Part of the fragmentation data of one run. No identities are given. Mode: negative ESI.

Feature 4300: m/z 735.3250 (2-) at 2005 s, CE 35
<peaks>
Mz 568.4378 Int 23
Mz 677.7280 Int 142
Mz 686.6317 Int 1000
Mz 687.4997 Int 23
Mz 719.4831 Int 27
Mz 804.4330 Int 46
Mz 1373.6910 Int 69
Mz 1374.6869 Int 37
Mz 1391.6190 Int 25
</peaks>

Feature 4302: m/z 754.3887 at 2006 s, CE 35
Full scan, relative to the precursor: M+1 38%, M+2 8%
<peaks>
Mz 639.4583 Int 97
Mz 719.4520 Int 1000
Mz 736.4110 Int 739
Mz 737.3768 Int 55
</peaks>

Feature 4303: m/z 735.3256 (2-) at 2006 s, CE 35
<peaks>
Mz 568.4686 Int 27
Mz 677.6407 Int 174
Mz 686.4960 Int 1000
Mz 804.4562 Int 61
Mz 1373.7343 Int 94
Mz 1391.5624 Int 32
</peaks>

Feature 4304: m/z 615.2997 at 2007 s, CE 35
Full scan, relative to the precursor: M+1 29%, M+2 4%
<peaks>
Mz 222.2421 Int 34
Mz 240.1264 Int 144
Mz 241.2042 Int 47
Mz 337.1227 Int 97
Mz 355.2270 Int 279
Mz 356.3161 Int 26
Mz 482.4150 Int 28
Mz 483.3809 Int 41
Mz 500.3426 Int 144
Mz 579.3405 Int 123
Mz 580.4270 Int 65
Mz 597.3381 Int 1000
Mz 598.3099 Int 268
</peaks>

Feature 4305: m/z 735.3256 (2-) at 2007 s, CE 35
<peaks>
Mz 568.3911 Int 20
Mz 677.7280 Int 138
Mz 686.6622 Int 1000
Mz 719.4850 Int 24
Mz 726.5266 Int 29
Mz 804.4705 Int 39
Mz 1373.6241 Int 59
Mz 1374.6124 Int 42
Mz 1391.7360 Int 27
</peaks>

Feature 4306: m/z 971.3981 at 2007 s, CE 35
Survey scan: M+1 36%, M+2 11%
<peaks>
Mz 369.3407 Int 24
Mz 441.3104 Int 21
Mz 467.3861 Int 27
Mz 485.3871 Int 62
Mz 539.3720 Int 23
Mz 583.2727 Int 75
Mz 595.2880 Int 24
Mz 825.4717 Int 22
Mz 891.3707 Int 42
Mz 909.4014 Int 225
Mz 927.4252 Int 472
Mz 935.4069 Int 87
Mz 953.3777 Int 1000
</peaks>

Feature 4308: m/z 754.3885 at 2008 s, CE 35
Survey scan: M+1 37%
<peaks>
Mz 639.4706 Int 80
Mz 719.4322 Int 1000
Mz 736.4317 Int 753
Mz 737.4822 Int 49
</peaks>

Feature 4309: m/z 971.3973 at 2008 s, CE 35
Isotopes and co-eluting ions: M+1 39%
<peaks>
Mz 369.3493 Int 28
Mz 441.3437 Int 30
Mz 467.2905 Int 39
Mz 485.3909 Int 68
Mz 583.2870 Int 62
Mz 891.4376 Int 43
Mz 909.3615 Int 259
Mz 927.4614 Int 481
Mz 935.3815 Int 86
Mz 953.3842 Int 1000
Mz 954.3406 Int 22
</peaks>

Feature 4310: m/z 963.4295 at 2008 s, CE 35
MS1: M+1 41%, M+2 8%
<peaks>
Mz 448.2758 Int 29
Mz 597.4149 Int 474
Mz 614.6406 Int 21
Mz 615.4893 Int 89
Mz 632.3859 Int 33
Mz 725.3746 Int 79
Mz 743.4680 Int 161
Mz 927.2958 Int 94
Mz 945.4080 Int 1000
</peaks>

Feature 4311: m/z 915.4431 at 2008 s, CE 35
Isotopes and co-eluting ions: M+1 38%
<peaks>
Mz 370.2395 Int 26
Mz 499.3896 Int 55
Mz 612.3938 Int 52
Mz 630.4856 Int 42
Mz 741.4543 Int 198
Mz 750.5760 Int 25
Mz 751.4551 Int 49
Mz 759.5379 Int 36
Mz 768.5320 Int 103
Mz 769.4559 Int 147
Mz 786.4909 Int 296
Mz 855.5797 Int 27
Mz 873.4599 Int 121
Mz 880.3286 Int 202
Mz 881.5590 Int 21
Mz 891.6414 Int 25
Mz 897.6618 Int 218
Mz 898.4819 Int 1000
</peaks>

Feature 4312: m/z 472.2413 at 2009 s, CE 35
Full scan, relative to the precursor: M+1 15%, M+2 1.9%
<peaks>
Mz 197.1093 Int 85
Mz 212.0636 Int 20
Mz 224.0279 Int 80
Mz 241.1175 Int 1000
Mz 259.2240 Int 51
Mz 437.1357 Int 39
Mz 454.2151 Int 113
Mz 455.2433 Int 227
</peaks>

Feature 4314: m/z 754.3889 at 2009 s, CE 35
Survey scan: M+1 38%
<peaks>
Mz 639.5391 Int 107
Mz 640.5214 Int 52
Mz 719.4743 Int 1000
Mz 720.4404 Int 697
Mz 736.4377 Int 1000
Mz 737.4196 Int 596
Mz 738.4767 Int 33
</peaks>

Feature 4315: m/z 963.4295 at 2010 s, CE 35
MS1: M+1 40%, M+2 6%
<peaks>
Mz 448.3600 Int 26
Mz 597.3696 Int 472
Mz 615.4608 Int 110
Mz 725.3582 Int 101
Mz 743.3824 Int 149
Mz 927.3024 Int 64
Mz 945.3591 Int 1000
</peaks>

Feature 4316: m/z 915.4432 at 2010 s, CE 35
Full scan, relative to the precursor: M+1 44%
<peaks>
Mz 499.4115 Int 50
Mz 612.3295 Int 46
Mz 630.4402 Int 40
Mz 741.5056 Int 186
Mz 751.5450 Int 46
Mz 759.3525 Int 33
Mz 768.4422 Int 86
Mz 769.4378 Int 159
Mz 786.5463 Int 318
Mz 873.4673 Int 110
Mz 880.0526 Int 62
Mz 880.6661 Int 110
Mz 897.4125 Int 182
Mz 898.4627 Int 1000
</peaks>

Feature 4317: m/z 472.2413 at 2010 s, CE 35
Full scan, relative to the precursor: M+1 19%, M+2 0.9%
<peaks>
Mz 197.1886 Int 82
Mz 224.1092 Int 72
Mz 241.1247 Int 1000
Mz 259.1456 Int 54
Mz 437.2787 Int 20
Mz 454.1907 Int 79
Mz 455.2952 Int 187
</peaks>

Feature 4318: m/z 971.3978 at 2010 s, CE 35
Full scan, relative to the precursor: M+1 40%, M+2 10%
<peaks>
Mz 369.3395 Int 22
Mz 441.2115 Int 23
Mz 467.2847 Int 40
Mz 485.3511 Int 53
Mz 539.2444 Int 23
Mz 583.3873 Int 60
Mz 595.2686 Int 21
Mz 891.3535 Int 47
Mz 909.3909 Int 244
Mz 927.3577 Int 431
Mz 935.3652 Int 78
Mz 953.3731 Int 1000
Mz 954.2507 Int 23
</peaks>

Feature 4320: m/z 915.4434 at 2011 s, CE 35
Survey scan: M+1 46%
<peaks>
Mz 499.3352 Int 58
Mz 612.4714 Int 28
Mz 630.4647 Int 34
Mz 741.4024 Int 187
Mz 751.5507 Int 35
Mz 759.5243 Int 33
Mz 768.4722 Int 90
Mz 769.4468 Int 158
Mz 786.5019 Int 297
Mz 873.5772 Int 112
Mz 879.8142 Int 39
Mz 880.4922 Int 132
Mz 897.5087 Int 188
Mz 898.4966 Int 1000
</peaks>

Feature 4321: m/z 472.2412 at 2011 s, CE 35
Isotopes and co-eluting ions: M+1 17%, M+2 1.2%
<peaks>
Mz 197.1761 Int 92
Mz 212.1523 Int 32
Mz 224.1254 Int 68
Mz 241.1273 Int 1000
Mz 259.2714 Int 42
Mz 437.2035 Int 22
Mz 454.3710 Int 98
Mz 455.3800 Int 171
</peaks>

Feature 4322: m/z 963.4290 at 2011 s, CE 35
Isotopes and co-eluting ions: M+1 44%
<peaks>
Mz 448.3009 Int 29
Mz 597.3652 Int 434
Mz 615.3785 Int 111
Mz 632.3401 Int 24
Mz 725.4322 Int 97
Mz 743.4810 Int 169
Mz 814.4107 Int 22
Mz 927.4340 Int 61
Mz 945.4009 Int 1000
</peaks>

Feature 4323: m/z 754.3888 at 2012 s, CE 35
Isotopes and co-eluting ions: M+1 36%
<peaks>
Mz 639.4902 Int 106
Mz 640.4639 Int 48
Mz 719.4708 Int 962
Mz 720.4453 Int 663
Mz 736.4655 Int 1000
Mz 737.4490 Int 552
Mz 738.5448 Int 30
</peaks>

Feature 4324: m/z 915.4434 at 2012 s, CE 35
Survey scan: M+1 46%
<peaks>
Mz 499.3282 Int 52
Mz 612.4623 Int 34
Mz 630.4767 Int 35
Mz 741.4929 Int 181
Mz 742.5267 Int 56
Mz 751.5195 Int 44
Mz 752.5743 Int 24
Mz 759.4703 Int 42
Mz 768.5515 Int 81
Mz 769.4849 Int 150
Mz 770.5246 Int 53
Mz 786.5074 Int 294
Mz 787.6053 Int 96
Mz 836.5796 Int 22
Mz 873.5543 Int 98
Mz 874.5535 Int 39
Mz 880.4919 Int 151
Mz 881.5075 Int 78
Mz 897.6696 Int 218
Mz 898.5146 Int 1000
Mz 899.4967 Int 359
</peaks>

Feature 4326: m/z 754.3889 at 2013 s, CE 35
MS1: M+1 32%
<peaks>
Mz 639.5169 Int 101
Mz 640.4461 Int 57
Mz 719.4591 Int 1000
Mz 720.4971 Int 821
Mz 736.4612 Int 906
Mz 737.4299 Int 733
Mz 738.5067 Int 34
</peaks>

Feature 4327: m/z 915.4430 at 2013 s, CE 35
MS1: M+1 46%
<peaks>
Mz 499.4296 Int 48
Mz 612.5021 Int 35
Mz 630.4590 Int 32
Mz 741.4404 Int 174
Mz 742.4681 Int 56
Mz 751.5682 Int 36
Mz 759.4444 Int 33
Mz 768.5627 Int 105
Mz 769.4863 Int 152
Mz 770.5632 Int 52
Mz 786.5223 Int 247
Mz 787.5447 Int 96
Mz 792.5110 Int 20
Mz 836.5361 Int 35
Mz 855.5709 Int 23
Mz 873.5417 Int 91
Mz 874.5476 Int 41
Mz 880.4303 Int 167
Mz 881.5016 Int 74
Mz 897.6295 Int 218
Mz 898.5233 Int 1000
Mz 899.4706 Int 332
</peaks>

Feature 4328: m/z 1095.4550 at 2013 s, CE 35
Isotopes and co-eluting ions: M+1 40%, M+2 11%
<peaks>
Mz 458.2411 Int 21
Mz 736.4352 Int 26
Mz 770.4437 Int 135
Mz 868.4469 Int 64
Mz 919.5754 Int 21
Mz 963.5295 Int 177
Mz 979.4137 Int 37
Mz 997.4724 Int 1000
Mz 1076.3990 Int 46
Mz 1077.3953 Int 23
</peaks>

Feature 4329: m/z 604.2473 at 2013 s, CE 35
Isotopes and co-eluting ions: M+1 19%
<peaks>
Mz 241.1605 Int 33
Mz 339.2190 Int 44
Mz 344.2287 Int 21
Mz 568.2833 Int 45
Mz 586.2515 Int 1000
</peaks>

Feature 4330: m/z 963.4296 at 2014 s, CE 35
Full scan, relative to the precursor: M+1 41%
<peaks>
Mz 448.3367 Int 32
Mz 597.3694 Int 455
Mz 598.4612 Int 120
Mz 614.6568 Int 29
Mz 615.4443 Int 115
Mz 632.4723 Int 27
Mz 725.4096 Int 78
Mz 726.4432 Int 33
Mz 743.3641 Int 169
Mz 744.4736 Int 47
Mz 814.4536 Int 22
Mz 927.3434 Int 75
Mz 928.4001 Int 23
Mz 945.4138 Int 1000
Mz 946.4232 Int 370
</peaks>

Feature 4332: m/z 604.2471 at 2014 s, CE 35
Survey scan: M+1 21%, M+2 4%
<peaks>
Mz 241.1464 Int 28
Mz 339.1802 Int 43
Mz 344.2280 Int 28
Mz 568.2473 Int 55
Mz 586.3832 Int 1000
</peaks>

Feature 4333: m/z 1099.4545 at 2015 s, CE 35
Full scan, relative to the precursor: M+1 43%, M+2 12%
<peaks>
Mz 569.4050 Int 39
Mz 613.3959 Int 78
Mz 667.4232 Int 23
Mz 710.7113 Int 28
Mz 711.4506 Int 71
Mz 953.3623 Int 23
Mz 1000.4692 Int 58
Mz 1019.5204 Int 37
Mz 1037.4651 Int 205
Mz 1055.4529 Int 309
Mz 1063.5208 Int 103
Mz 1081.4611 Int 1000
Mz 1082.3627 Int 28
</peaks>

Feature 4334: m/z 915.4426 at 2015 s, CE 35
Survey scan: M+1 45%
<peaks>
Mz 370.2810 Int 25
Mz 499.2873 Int 44
Mz 612.4128 Int 31
Mz 630.5016 Int 34
Mz 741.4449 Int 169
Mz 742.4590 Int 71
Mz 751.5106 Int 42
Mz 752.5122 Int 22
Mz 754.6069 Int 43
Mz 759.4594 Int 33
Mz 768.4905 Int 101
Mz 769.5016 Int 152
Mz 770.5657 Int 46
Mz 786.4691 Int 261
Mz 787.4733 Int 94
Mz 792.4981 Int 62
Mz 812.5780 Int 35
Mz 836.4877 Int 83
Mz 873.4544 Int 96
Mz 874.5675 Int 46
Mz 879.7501 Int 28
Mz 880.5077 Int 162
Mz 881.5815 Int 76
Mz 897.6522 Int 243
Mz 898.5004 Int 1000
Mz 899.4659 Int 359
</peaks>

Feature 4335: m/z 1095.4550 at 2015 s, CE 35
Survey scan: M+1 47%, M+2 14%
<peaks>
Mz 736.5253 Int 25
Mz 770.5168 Int 126
Mz 868.3787 Int 62
Mz 963.4395 Int 196
Mz 979.5552 Int 46
Mz 997.4869 Int 1000
Mz 1076.4996 Int 58
Mz 1077.5154 Int 36
</peaks>

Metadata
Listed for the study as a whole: food metagenome, blank sample
Mass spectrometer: LTQ-FT (Thermo Fisher Scientific)
This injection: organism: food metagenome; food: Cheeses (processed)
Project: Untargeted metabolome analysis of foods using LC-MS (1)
